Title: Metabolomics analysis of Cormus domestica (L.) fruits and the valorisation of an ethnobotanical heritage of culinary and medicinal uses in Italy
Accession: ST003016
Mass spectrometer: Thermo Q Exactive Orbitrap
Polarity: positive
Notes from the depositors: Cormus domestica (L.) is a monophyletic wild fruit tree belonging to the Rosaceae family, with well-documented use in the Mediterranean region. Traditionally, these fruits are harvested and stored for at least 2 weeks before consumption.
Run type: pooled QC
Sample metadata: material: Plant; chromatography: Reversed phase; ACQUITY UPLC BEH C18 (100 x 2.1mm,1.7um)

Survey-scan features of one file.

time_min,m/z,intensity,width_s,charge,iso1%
0.54,137.0806,3.8e6,6,-,-
0.54,104.0421,1.5e6,10,-,-
0.54,707.2207,1.5e6,2,-,-
0.54,119.0701,5.8e6,6,-,-
0.54,388.1808,4.5e6,2,-,-
0.54,141.0180,2.1e6,14,-,-
0.54,395.0791,1.8e6,4,-,-
0.54,245.1282,1.6e6,12,-,-
0.54,281.0700,1.3e6,1,-,-
0.54,395.1155,1.3e6,4,-,-
0.55,125.0232,7.6e6,14,-,-
0.55,191.0546,3.0e6,11,-,-
0.55,149.0442,1.9e6,9,-,-
0.55,256.1387,1.7e6,4,-,-
0.55,196.0814,1.5e6,11,-,-
0.55,177.0389,1.2e6,8,-,-
0.55,481.1158,1.1e6,5,-,-
0.55,321.0789,4.6e6,6,-,-
0.55,330.1391,3.2e6,4,-,-
0.55,191.0912,2.4e6,7,-,-
0.55,344.1546,1.5e6,3,-,-
0.55,411.1469,1.2e6,6,-,-
0.55,211.1439,1.2e6,141,-,-
0.55,368.0033,1.2e6,5,-,-
0.55,197.1283,1.1e6,460,-,-
0.56,233.0627,6.7e6,5,1,12
0.56,316.1236,2.7e6,3,-,-
0.56,256.1023,1.2e6,3,-,-
0.56,131.0337,3.4e6,13,-,-
0.56,155.0337,2.1e6,14,-,-
0.56,187.0571,1.9e6,2,-,-
0.56,117.0227,1.7e6,6,-,-
0.56,117.0180,1.3e6,5,-,-
0.56,231.0263,1.0e6,4,-,-
0.57,335.0945,2.6e6,7,-,-
0.57,119.0337,1.7e6,14,-,-
0.57,176.1279,1.5e6,6,-,-
0.57,148.0424,1.3e6,6,-,-
0.57,340.1234,1.3e6,4,-,-
0.57,296.0974,1.1e6,5,-,-
0.57,99.0075,1.1e6,6,-,-
0.57,240.1074,2.3e6,8,-,-
0.57,71.0126,2.2e6,7,-,-
0.58,152.0550,5.3e6,3,-,-
0.58,135.0285,3.9e6,5,-,-
0.58,238.0917,3.3e6,5,-,-
0.58,240.1438,2.4e6,5,-,-
0.58,293.0082,2.1e6,4,-,-
0.58,172.9844,1.9e6,4,-,-
0.58,152.0471,1.6e6,19,-,-
0.58,492.1918,1.5e6,5,-,-
0.58,277.9716,1.2e6,4,-,-
0.58,312.9667,1.2e6,4,-,-
0.58,379.9669,1.1e6,5,-,-
0.58,244.0337,1.1e6,3,-,-
0.58,254.1595,9.1e6,5,1,11
0.58,321.9615,3.6e6,4,-,-
0.58,219.0834,1.9e6,4,-,-
0.58,300.1287,1.2e6,5,-,-
0.58,291.0194,1.0e6,3,-,-
0.58,231.0472,1.0e6,9,-,-
0.59,245.0629,4.8e6,10,-,-
0.59,238.1281,3.4e6,3,-,-
0.59,154.0020,2.5e6,3,-,-
0.59,107.0701,2.4e6,8,-,-
0.59,268.1387,2.3e6,5,-,-
0.59,322.9698,1.6e6,4,-,-
0.59,177.0229,1.5e6,5,-,-
0.59,306.9969,1.4e6,4,-,-
0.59,270.1545,1.1e6,9,-,-
0.59,146.0922,3.6e6,4,-,-
0.60,129.0521,7.0e6,3,-,-
0.60,497.1471,3.1e6,6,1,22
0.61,326.1806,1.3e6,8,-,-
0.63,291.1048,3.5e6,5,1,12
0.64,176.9843,1.5e6,4,-,-
0.64,201.0366,1.4e6,33,-,-
0.65,161.0120,1.8e6,3,-,-
0.65,377.0686,1.3e6,7,-,-
0.66,123.0472,3.3e6,9,-,-
0.66,152.0704,3.3e6,7,-,-
0.66,127.0442,1.1e6,8,-,-
0.67,169.0130,2.9e6,4,-,-
0.67,242.9899,1.1e6,4,-,-
0.67,222.0605,9.7e6,5,1,11
0.67,426.0086,9.9e5,12,-,-
0.68,193.0341,7.9e6,11,1,7
0.68,241.1544,4.6e6,16,-,-
0.68,211.0638,2.6e6,12,1,20
0.68,171.0287,1.7e6,7,-,-
0.69,230.9899,5.4e6,7,-,-
0.69,228.0838,1.8e6,6,-,-
0.69,247.1286,1.6e6,4,-,-
0.69,437.9722,1.6e6,6,1,37
0.69,221.0417,1.5e6,2,-,-
0.70,111.0075,7.0e6,7,-,-
0.70,157.0130,5.4e6,6,-,-
0.70,407.0428,4.3e6,5,1,16
0.70,423.1105,3.9e6,6,1,18
0.70,256.1288,1.3e6,5,-,-
0.70,291.9510,1.2e6,7,-,-
0.70,212.0074,1.4e6,4,-,-
0.72,275.0735,7.1e6,6,1,10
0.72,261.0942,4.5e6,13,-,-
0.72,286.0919,1.9e6,7,-,-
0.72,121.0395,1.6e6,6,-,-
0.72,273.0214,5.3e6,6,1,14
0.72,319.0997,5.1e6,6,1,13
0.72,302.0867,1.4e6,4,-,-
0.72,314.1443,1.2e6,6,-,-
0.72,176.0915,1.1e6,6,-,-
0.73,338.1807,4.1e6,11,1,16
0.73,268.0661,3.1e6,6,-,-
0.73,332.1337,1.2e6,5,-,-
0.75,188.0552,3.7e6,11,1,10
0.76,210.0371,4.0e6,11,1,8
0.76,157.0469,2.6e6,9,-,-
0.76,170.0446,2.6e6,11,-,-
0.76,317.0841,2.0e6,20,-,-
0.76,365.1053,1.9e6,1,-,-
0.76,280.9954,1.6e6,14,-,-
0.76,439.1783,3.4e6,5,-,-
0.76,265.0229,1.3e6,21,-,-
0.76,411.1470,1.1e6,9,-,-
0.77,139.0752,9.9e5,16,-,-
0.78,113.0596,5.8e6,2,-,-
0.79,149.9527,1.3e6,17,-,-
0.81,172.9766,1.4e6,13,-,-
0.82,289.0893,3.4e6,20,1,14
0.82,255.2316,1.7e6,125,1,17
0.82,283.2631,1.5e6,135,1,23
0.84,119.0188,1.1e6,19,-,-
0.84,149.0024,1.2e6,16,-,-
0.85,172.9923,1.1e6,18,-,-
0.85,182.0810,7.9e6,18,-,-
0.85,136.0756,1.3e6,8,-,-
0.86,180.1017,5.1e6,5,1,10
0.86,117.0908,1.1e6,14,-,-
0.86,142.0497,1.2e6,11,-,-
0.87,141.9585,2.2e6,17,-,-
0.88,157.0832,1.5e6,9,-,-
0.88,157.0495,1.0e6,7,-,-
0.90,150.9686,1.4e6,20,-,-
0.90,257.0629,1.2e6,6,-,-
0.91,134.9963,1.4e6,17,-,-
0.91,158.9630,1.0e6,20,-,-
0.92,166.0708,2.7e6,10,-,-
0.93,171.0624,9.0e6,11,1,7
0.93,152.0705,2.7e6,6,-,-
0.93,149.0807,1.3e6,12,-,-
0.93,113.0596,8.8e6,23,-,-
0.93,149.0443,2.6e6,12,-,-
0.93,149.9608,1.5e6,15,-,-
0.94,102.9701,2.3e6,20,-,-
0.94,132.9581,1.9e6,20,-,-
0.94,169.0130,1.3e6,6,-,-
0.94,120.9807,1.1e6,17,-,-
0.94,163.9764,4.5e6,14,-,-
0.94,140.9523,1.1e6,20,-,-
0.95,301.0893,3.0e6,17,1,9
0.98,110.0487,3.5e6,7,-,-
0.98,257.0861,1.7e6,8,-,-
0.98,117.0564,1.3e6,7,-,-
0.99,198.9942,5.4e6,8,1,5
0.99,202.9898,2.0e6,8,-,-
0.99,169.0619,1.8e6,7,2,18
0.99,159.0501,1.5e6,9,-,-
1.00,190.0285,1.8e6,7,-,-
1.00,168.0878,1.4e6,6,-,-
1.01,234.0547,1.8e6,8,-,-
1.01,200.0803,1.7e6,8,-,-
1.01,171.0653,1.1e6,5,-,-
1.02,190.9999,6.8e6,9,1,4
1.02,235.0626,4.7e6,7,1,8
1.02,200.9910,3.2e6,8,-,-
1.02,289.0623,1.8e6,7,-,-
1.02,191.0912,1.6e6,12,-,-
1.02,126.0618,1.1e6,8,-,-
1.02,265.0958,7.5e6,8,-,-
1.02,281.0683,5.0e6,7,1,11
1.02,119.0540,4.4e6,7,-,-
1.02,197.9946,2.3e6,8,-,-
1.02,284.0988,1.2e6,6,-,-
1.03,280.0603,4.2e6,7,-,-
1.03,206.1021,2.5e6,12,-,-
1.03,213.0880,1.7e6,6,-,-
1.03,203.0911,1.6e6,11,-,-
1.03,199.0443,1.5e6,9,-,-
1.03,205.1014,1.4e6,8,-,-
1.03,251.1068,1.2e6,7,-,-
1.03,193.0382,2.2e6,9,-,-
1.03,155.0463,2.2e6,9,-,-
1.03,249.1181,2.1e6,8,-,-
1.04,315.1279,2.5e6,7,-,-
1.04,284.1339,1.1e6,11,-,-
1.05,222.0183,1.2e6,10,-,-
1.06,207.0441,1.5e6,9,-,-
1.11,234.1333,1.6e6,12,-,-
1.12,607.2206,2.4e6,5,1,30
1.12,331.0788,1.7e6,14,1,15
